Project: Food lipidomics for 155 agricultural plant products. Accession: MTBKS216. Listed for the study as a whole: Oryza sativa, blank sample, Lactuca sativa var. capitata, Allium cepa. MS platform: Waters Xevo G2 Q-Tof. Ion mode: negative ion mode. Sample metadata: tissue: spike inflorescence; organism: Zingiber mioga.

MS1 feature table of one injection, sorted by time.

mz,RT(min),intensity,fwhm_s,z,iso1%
197.8094,12.52,4.9e2,2,-,-
134.8922,12.52,3.7e2,2,-,-
144.8788,12.53,5.1e2,2,-,-
195.8126,12.54,4.0e2,2,-,-
694.4686,12.54,2.8e2,2,-,-
261.8957,12.55,3.9e2,3,-,-
146.9658,12.56,5.9e2,4,-,-
672.4804,12.56,7.4e2,2,-,-
255.8228,12.56,3.1e2,1,-,-
695.4695,12.57,9.1e2,2,-,-
699.5004,12.57,5.2e2,4,-,-
320.7133,12.57,5.2e2,3,-,-
221.8379,12.57,3.0e2,2,-,-
197.8079,12.58,4.7e2,3,-,-
673.4801,12.59,3.3e2,3,-,-
261.8934,12.60,4.0e2,2,-,-
694.4533,12.61,5.7e2,1,-,-
669.4586,12.61,3.3e2,3,-,-
219.8444,12.61,4.6e2,6,-,-
221.8447,12.61,3.1e2,3,-,-
136.0505,12.61,3.1e2,5,-,-
695.4601,12.62,6.0e2,2,-,-
107.0219,12.62,4.9e2,2,-,-
144.8808,12.63,5.3e2,3,-,-
109.0406,12.64,7.7e2,6,-,-
299.2040,12.64,6.9e2,3,-,-
121.0332,12.64,3.0e2,1,-,-
158.9742,12.65,1.0e3,11,-,-
673.4856,12.65,5.3e2,2,-,-
123.0549,12.65,3.4e2,4,-,-
142.8825,12.65,3.9e2,6,-,-
322.7160,12.66,4.9e2,1,-,-
696.4731,12.67,4.3e2,5,-,-
697.4825,12.67,9.0e2,4,-,-
299.2002,12.69,5.0e2,3,-,-
693.4527,12.69,3.7e2,2,-,-
674.4919,12.69,2.6e2,3,-,-
673.4818,12.70,6.2e2,3,-,-
320.7181,12.71,5.1e2,1,-,-
700.4965,12.71,4.3e2,2,-,-
197.8103,12.72,4.3e2,1,-,-
146.9658,12.72,8.1e2,8,-,-
729.4304,12.72,4.2e2,2,-,-
257.8165,12.72,2.8e2,2,-,-
672.4689,12.72,9.4e2,4,-,-
121.0454,12.73,2.9e2,3,-,-
219.8457,12.73,7.9e2,4,-,-
696.4645,12.73,7.7e2,1,-,-
144.8814,12.73,5.5e2,4,-,-
670.4551,12.74,4.1e2,3,-,-
134.0362,12.74,2.7e2,3,-,-
322.7122,12.74,5.4e2,4,-,-
263.8924,12.74,3.0e2,1,-,-
674.4796,12.75,4.3e2,2,-,-
160.8405,12.75,3.0e2,2,-,-
101.9328,12.75,3.3e2,1,-,-
182.8353,12.75,2.6e2,2,-,-
197.8073,12.75,4.9e2,4,-,-
673.4754,12.75,4.8e2,2,-,-
669.4528,12.76,8.6e2,6,-,-
697.4893,12.76,5.6e2,5,-,-
162.8378,12.76,3.0e2,2,-,-
221.8436,12.77,4.8e2,6,-,-
299.2091,12.77,3.3e2,3,-,-
673.4805,12.78,6.8e2,1,-,-
231.9341,12.78,4.8e2,2,-,-
187.9418,12.78,3.9e2,7,-,-
299.8702,12.78,2.7e2,2,-,-
187.8585,12.78,2.7e2,2,-,-
197.8118,12.79,4.0e2,3,-,-
670.4559,12.79,3.6e2,1,-,-
263.8902,12.79,6.8e2,2,-,-
221.8406,12.79,5.4e2,2,-,-
257.8181,12.79,3.2e2,2,-,-
320.7151,12.80,5.5e2,3,-,-
693.4532,12.80,4.3e2,3,-,-
698.4738,12.80,4.1e2,3,-,-
146.9637,12.80,3.7e2,3,-,-
158.9727,12.80,3.3e2,6,-,-
694.4540,12.81,5.6e2,2,-,-
219.8449,12.82,7.8e2,4,-,-
322.7135,12.82,6.2e2,2,-,-
109.0399,12.83,8.2e2,5,-,-
699.4908,12.83,8.5e2,2,-,-
697.4804,12.84,8.9e2,13,-,-
673.4871,12.84,6.0e2,1,1,33
162.8404,12.84,3.6e2,3,-,-
139.0067,12.84,3.5e2,2,-,-
696.4654,12.85,5.2e2,2,-,-
673.4724,12.85,8.8e2,2,-,-
693.4576,12.85,5.0e2,2,-,-
197.8101,12.85,3.5e2,2,-,-
144.8787,12.86,3.6e2,2,-,-
697.4720,12.86,6.9e2,3,1,55
669.4581,12.86,5.7e2,2,-,-
261.8878,12.86,4.5e2,2,-,-
146.9671,12.86,3.9e2,3,-,-
322.7179,12.87,5.9e2,2,-,-
261.8932,12.87,4.5e2,4,-,-
263.8919,12.87,4.0e2,3,-,-
162.8369,12.87,3.5e2,3,-,-
700.5019,12.87,3.4e2,3,-,-
672.4674,12.87,8.6e2,11,-,-
673.4800,12.87,4.9e2,4,-,-
243.9014,12.88,2.9e2,2,-,-
136.0509,12.88,4.6e2,1,-,-
699.5022,12.89,4.0e2,3,-,-
696.4666,12.90,5.2e2,2,-,-
693.4483,12.90,4.1e2,5,-,-
670.4439,12.90,2.8e2,2,-,-
146.9624,12.90,3.7e2,2,-,-
322.7119,12.91,9.8e2,2,-,-
221.8417,12.91,7.0e2,2,-,-
320.7168,12.91,6.3e2,9,-,-
160.8396,12.91,4.3e2,4,-,-
144.8810,12.91,6.8e2,2,-,-
162.8409,12.91,3.0e2,3,-,-
261.8940,12.92,4.5e2,2,-,-
174.9560,12.92,4.5e2,2,-,-
100.9333,12.92,6.5e2,3,-,-
669.4476,12.93,4.8e2,2,-,-
696.4791,12.94,5.3e2,2,-,-
100.9360,12.96,5.9e2,2,-,-
189.8573,12.96,5.2e2,2,-,-
324.7128,12.96,4.9e2,1,-,-
669.4516,12.97,3.4e2,2,1,43
698.4707,12.97,2.6e2,2,-,-
144.8795,12.98,4.2e2,3,-,-
130.9648,12.98,3.2e2,3,-,-
146.9637,13.00,4.1e2,5,-,-
697.4855,13.00,3.7e2,5,-,-
696.4665,13.01,2.8e2,2,-,-
322.7148,13.02,5.1e2,8,-,-
318.7167,13.02,3.6e2,5,-,-
100.9334,13.02,3.4e2,3,-,-
697.4741,13.02,3.2e2,3,-,-
221.8415,13.03,7.4e2,5,-,-
146.9661,13.03,6.0e2,1,-,-
188.9744,13.03,2.8e2,2,-,-
107.0228,13.04,3.8e2,1,-,-
162.8401,13.04,5.0e2,4,-,-
136.0525,13.04,3.2e2,3,-,-
672.4778,13.04,3.1e2,2,-,-
696.4762,13.05,3.0e2,2,-,-
144.8831,13.06,3.9e2,5,-,-
134.8624,13.06,3.3e2,2,-,-
219.8456,13.07,9.7e2,11,-,-
162.8376,13.07,5.0e2,2,-,-
320.7167,13.07,5.4e2,3,-,-
146.9637,13.07,5.2e2,8,-,-
189.0097,13.09,4.1e2,1,-,-
187.8571,13.10,3.5e2,2,-,-
146.9673,13.10,5.3e2,3,-,-
127.0507,13.10,3.0e2,1,-,-
109.0398,13.11,7.9e2,2,-,-
669.4501,13.12,5.6e2,3,-,-
187.8616,13.12,4.8e2,3,-,-
144.8781,13.12,2.9e2,5,-,-
672.4738,13.13,3.1e2,1,-,-
109.0375,13.13,5.7e2,2,-,-
100.9318,13.13,3.5e2,2,-,-
671.4676,13.15,1.0e3,2,-,-
210.9518,13.15,6.2e2,1,-,-
695.4690,13.15,4.7e2,3,-,-
219.8419,13.15,6.4e2,5,-,-
221.8449,13.15,4.6e2,3,-,-
174.9531,13.16,7.6e2,5,-,-
130.9662,13.16,5.4e2,2,-,-
303.9373,13.16,3.3e2,1,-,-
669.4473,13.16,3.9e2,1,-,-
320.7202,13.17,5.3e2,2,-,-
322.7153,13.18,5.7e2,7,-,-
339.9099,13.18,3.7e2,2,-,-
158.9725,13.18,3.0e2,3,-,-
197.8070,13.18,3.0e2,2,-,-
130.0397,13.18,2.8e2,2,-,-
134.8676,13.18,3.4e2,3,-,-
144.8822,13.18,3.1e2,2,-,-
187.8580,13.19,4.8e2,2,-,-
189.8588,13.19,3.4e2,3,-,-
182.8387,13.20,3.6e2,2,-,-
160.8413,13.20,6.2e2,3,-,-
162.8384,13.20,3.4e2,3,-,-
121.0413,13.20,3.0e2,1,-,-
697.4819,13.21,3.3e2,2,-,-
146.9365,13.21,3.0e2,2,-,-
123.0551,13.21,2.6e2,2,-,-
132.8687,13.21,3.5e2,2,-,-
174.9578,13.23,8.8e2,2,-,-
197.8080,13.23,2.9e2,5,-,-
180.9188,13.24,3.0e2,2,-,-
195.8141,13.24,6.1e2,2,-,-
255.8215,13.25,3.4e2,2,-,-
146.9652,13.25,3.4e2,3,-,-
187.8617,13.26,9.3e2,2,-,-
210.9451,13.26,5.4e2,2,-,-
221.8403,13.26,4.6e2,2,-,-
162.8341,13.26,3.5e2,2,-,-
180.9244,13.27,2.9e2,3,-,-
109.0415,13.27,6.6e2,8,-,-
134.8654,13.28,4.7e2,3,-,-
695.4615,13.28,4.5e2,1,-,-
187.8579,13.28,3.8e2,2,-,-
178.9748,13.29,4.3e2,2,-,-
320.7146,13.29,1.1e3,3,-,-
257.8209,13.30,2.8e2,2,-,-
189.8621,13.30,6.0e2,2,-,-
261.8897,13.31,5.3e2,3,-,-
134.8634,13.31,4.8e2,3,-,-
180.8413,13.32,1.0e3,10,-,-
160.8389,13.32,8.3e2,2,-,-
109.0389,13.32,6.4e2,4,-,-
132.8655,13.32,4.2e2,2,-,-
197.8115,13.32,2.8e2,4,-,-
182.9213,13.32,2.6e2,9,-,-
324.7148,13.32,6.0e2,1,-,-
197.8075,13.32,3.0e2,4,-,-
221.8411,13.33,4.4e2,2,-,-
322.7168,13.33,4.4e2,2,-,-
160.8447,13.33,7.6e2,2,-,-
134.0367,13.33,4.3e2,1,-,-
210.9539,13.33,2.8e2,4,-,-
121.0362,13.34,3.3e2,2,-,-
669.4391,13.34,3.1e2,4,-,-
219.8464,13.35,8.5e2,8,-,-
221.8464,13.35,3.1e2,2,-,-
144.8833,13.35,2.7e2,5,-,-
210.9457,13.36,3.3e2,4,-,-
320.7164,13.36,3.1e2,2,-,-
195.8112,13.38,5.2e2,2,-,-
144.8789,13.38,3.8e2,1,-,-
141.8678,13.38,2.8e2,6,-,-
671.4661,13.39,5.7e2,3,-,-
136.8634,13.39,3.9e2,2,-,-
142.8824,13.39,3.9e2,2,-,-
106.0433,13.39,2.9e2,2,-,-
197.8060,13.40,3.9e2,1,-,-
160.8448,13.43,5.5e2,2,-,-
168.8859,13.44,7.2e2,1,-,-
322.7156,13.44,5.2e2,7,-,-
320.7177,13.45,4.7e2,5,-,-
210.9449,13.45,2.9e2,2,-,-
141.8725,13.46,3.8e2,2,-,-
168.8833,13.46,3.4e2,2,-,-
206.9724,13.47,5.1e2,3,-,-
162.8405,13.47,4.0e2,4,-,-
109.0379,13.48,5.1e2,3,-,-
132.8670,13.48,7.2e2,3,-,-
160.8442,13.48,3.2e2,3,-,-
180.9265,13.49,6.4e2,2,-,-
136.8629,13.49,3.3e2,2,-,-
187.8611,13.49,7.8e2,3,-,-
671.4695,13.49,3.8e2,2,-,-
197.8092,13.49,3.9e2,6,-,-
189.8583,13.50,3.4e2,5,-,-
322.7107,13.50,2.9e2,2,-,-
134.0342,13.50,2.8e2,2,-,-
219.8465,13.51,7.0e2,6,-,-
141.8714,13.51,6.1e2,2,-,-
182.9198,13.51,4.3e2,5,-,-
195.8148,13.51,4.2e2,2,-,-
180.8384,13.51,9.9e2,5,-,-
210.9476,13.51,6.5e2,2,-,-
144.8799,13.52,3.1e2,10,-,-
143.8642,13.52,2.6e2,3,-,-
221.8412,13.53,5.9e2,3,-,-
160.8375,13.53,5.0e2,4,-,-
163.9068,13.54,2.7e2,2,-,-
255.8198,13.54,2.7e2,2,-,-
187.8607,13.54,3.4e2,2,-,-
142.8830,13.56,3.7e2,3,-,-
125.8764,13.56,3.3e2,3,-,-
210.9504,13.57,6.3e2,1,-,-
146.9649,13.57,3.4e2,2,-,-
182.9234,13.58,2.9e2,2,-,-
214.8818,13.58,2.8e2,2,-,-
180.9255,13.59,5.2e2,2,-,-
221.8447,13.59,4.4e2,2,-,-
278.7365,13.59,3.8e2,3,-,-
168.8875,13.59,3.4e2,4,-,-
671.4745,13.59,2.9e2,2,-,-
134.8650,13.60,6.8e2,10,-,-
695.4679,13.60,3.4e2,1,-,-
180.8414,13.60,7.9e2,4,-,-
178.9796,13.60,6.3e2,2,-,-
322.7151,13.60,4.2e2,3,-,-
134.0369,13.62,3.0e2,2,-,-
206.9747,13.62,2.6e2,1,-,-
219.8450,13.64,7.9e2,3,-,-
160.8451,13.65,3.5e2,2,-,-
187.8641,13.65,3.8e2,2,-,-
324.7104,13.66,3.0e2,3,-,-
322.7171,13.66,3.0e2,2,-,-
182.9165,13.67,3.8e2,3,-,-
137.0091,13.68,2.7e2,4,-,-
276.7460,13.69,4.3e2,1,-,-
199.8024,13.69,4.2e2,3,-,-
278.7379,13.69,3.6e2,3,-,-
180.8424,13.69,1.1e3,2,-,-
136.8624,13.70,3.3e2,5,-,-
210.9469,13.70,4.0e2,3,-,-
197.8096,13.71,4.7e2,5,-,-
174.9528,13.71,4.4e2,2,-,-
221.8397,13.71,4.3e2,2,-,-
180.9228,13.71,3.0e2,2,-,-
148.0536,13.72,3.7e2,2,-,-
169.8769,13.72,3.2e2,3,-,-
187.8591,13.72,3.2e2,3,-,-
141.8693,13.73,5.1e2,2,-,-
278.7412,13.73,3.5e2,1,-,-
206.9715,13.73,3.2e2,3,-,-
195.8113,13.74,4.9e2,5,-,-
671.4669,13.74,2.8e2,1,-,-
210.9486,13.74,5.9e2,2,-,-
180.8392,13.75,9.7e2,5,-,-
141.8650,13.75,2.7e2,3,-,-
189.8567,13.76,5.0e2,3,-,-
132.8673,13.77,6.6e2,15,-,-
322.7165,13.78,4.5e2,3,-,-
257.8160,13.78,4.4e2,2,-,-
255.8200,13.78,3.4e2,3,-,-
132.8687,13.79,4.7e2,1,-,-
182.9183,13.80,2.7e2,3,-,-
199.8061,13.80,2.6e2,5,-,-
134.8661,13.80,1.1e3,12,-,-
122.0366,13.80,3.8e2,3,-,-
144.8763,13.81,4.3e2,1,-,-
206.9699,13.81,3.7e2,2,-,-
160.8416,13.82,5.3e2,2,-,-
146.8786,13.82,3.2e2,2,-,-
219.8460,13.82,6.7e2,5,-,-
195.8154,13.82,5.0e2,2,-,-
168.8900,13.82,3.9e2,2,-,-
187.8599,13.83,3.7e2,3,-,-
182.9215,13.83,4.2e2,2,-,-
305.9393,13.83,2.9e2,2,-,-
144.8840,13.84,4.0e2,1,-,-
180.9162,13.84,3.4e2,2,-,-
189.8586,13.85,3.4e2,1,-,-
130.0408,13.85,3.4e2,2,-,-
180.9219,13.85,5.9e2,5,-,-
210.9505,13.85,5.4e2,5,-,-
144.8773,13.85,5.7e2,1,-,-
278.7409,13.85,3.6e2,1,-,-
137.0067,13.86,3.2e2,2,-,-
162.8405,13.87,3.3e2,2,-,-
221.8438,13.87,8.2e2,11,-,-
206.9729,13.87,4.5e2,1,-,-
322.7167,13.88,6.0e2,3,-,-
197.8069,13.88,5.7e2,5,-,-
671.4713,13.88,3.6e2,3,-,-
195.8115,13.88,4.3e2,9,-,-
187.8638,13.88,3.9e2,2,-,-
223.8439,13.88,3.1e2,2,-,-
106.0398,13.88,3.0e2,3,-,-
180.9221,13.89,7.1e2,2,-,-
132.8676,13.90,6.0e2,2,-,-
255.8239,13.90,3.3e2,1,-,-
102.9483,13.90,3.2e2,1,-,-
160.0556,13.90,2.9e2,2,-,-
199.8030,13.90,3.8e2,4,-,-
144.8809,13.90,3.6e2,2,-,-
180.8392,13.91,9.9e2,5,-,-
320.7151,13.91,6.0e2,3,-,-
180.9247,13.91,4.1e2,2,-,-
187.8588,13.92,5.3e2,2,-,-
136.8631,13.92,2.9e2,1,-,-
206.9719,13.93,4.1e2,2,-,-
100.9313,13.93,3.1e2,4,-,-
322.7130,13.93,6.3e2,5,-,-
318.7166,13.93,2.8e2,4,-,-
320.7103,13.94,3.3e2,1,-,-
671.4674,13.94,4.9e2,2,-,-
182.9218,13.94,4.1e2,3,-,-
341.0428,13.94,3.9e2,1,-,-
134.0328,13.95,2.9e2,1,-,-
195.8096,13.95,6.0e2,3,-,-
210.9469,13.96,4.2e2,1,-,-
320.7156,13.96,3.4e2,5,-,-
219.8445,13.97,9.5e2,8,-,-
184.9518,13.97,2.8e2,2,-,-
162.8378,13.98,3.2e2,2,-,-
219.8480,13.98,8.7e2,2,-,-
223.8430,13.98,4.6e2,3,-,-
278.7351,13.99,4.2e2,2,-,-
134.8664,14.00,5.9e2,6,-,-
199.8051,14.00,4.8e2,6,-,-
160.8437,14.00,4.4e2,2,-,-
132.8699,14.01,3.3e2,2,-,-
180.9243,14.01,3.7e2,3,-,-
180.8395,14.01,6.9e2,5,-,-
206.9723,14.02,2.8e2,8,-,-
189.8583,14.03,6.1e2,2,-,-
178.9760,14.03,4.9e2,2,-,-
180.9206,14.03,4.9e2,4,-,-
303.9367,14.04,4.0e2,3,-,-
210.9458,14.05,4.0e2,2,-,-
125.8726,14.05,3.0e2,3,-,-
160.8408,14.05,5.8e2,6,-,-
320.7198,14.05,3.7e2,6,-,-
